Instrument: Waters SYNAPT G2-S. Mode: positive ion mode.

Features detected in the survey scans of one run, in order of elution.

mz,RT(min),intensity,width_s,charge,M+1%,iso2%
278.136,3.56,4.8e3,5,1,15,-
256.154,3.56,3.3e3,5,1,16,-
354.137,3.56,2.5e3,4,-,-,-
238.144,3.56,1.1e3,5,-,-,-
383.166,3.56,1.1e3,8,-,-,-
252.160,3.56,1.0e3,6,-,-,-
181.122,3.56,9.1e2,6,-,-,-
294.109,3.56,5.9e2,5,-,-,-
248.128,3.56,5.8e2,30,-,-,-
169.122,3.56,5.3e2,5,-,-,-
271.060,3.58,8.5e3,5,1,16,-
133.101,3.58,7.5e3,4,1,11,-
211.169,3.58,6.5e3,4,-,-,-
193.159,3.58,5.8e3,4,-,-,-
425.153,3.58,4.8e3,4,-,-,-
369.190,3.58,4.0e3,4,1,23,6
119.086,3.58,3.8e3,4,1,6,-
387.200,3.58,3.0e3,4,-,-,-
541.094,3.58,2.1e3,5,-,-,-
259.096,3.58,1.8e3,5,-,-,-
404.227,3.58,1.4e3,4,-,-,-
452.154,3.58,1.4e3,3,-,-,-
135.117,3.58,1.1e3,5,-,-,-
233.152,3.58,1.1e3,5,-,-,-
441.120,3.58,1.0e3,7,-,-,-
457.109,3.58,9.5e2,5,-,-,-
374.253,3.58,9.2e2,9,-,-,-
139.039,3.58,7.0e2,4,-,-,-
471.154,3.58,7.0e2,6,-,-,-
811.340,3.58,6.7e2,3,-,-,-
277.143,3.58,6.3e2,7,-,-,-
125.096,3.58,5.3e2,8,-,-,-
351.179,3.58,4.4e2,13,-,-,-
156.066,3.58,4.3e2,4,-,-,-
344.197,3.60,2.3e3,5,-,-,-
153.091,3.60,1.8e3,4,-,-,-
369.116,3.60,1.7e3,4,-,-,-
435.129,3.60,1.4e3,3,-,-,-
223.094,3.60,7.1e2,7,-,-,-
158.096,3.60,5.4e2,8,-,-,-
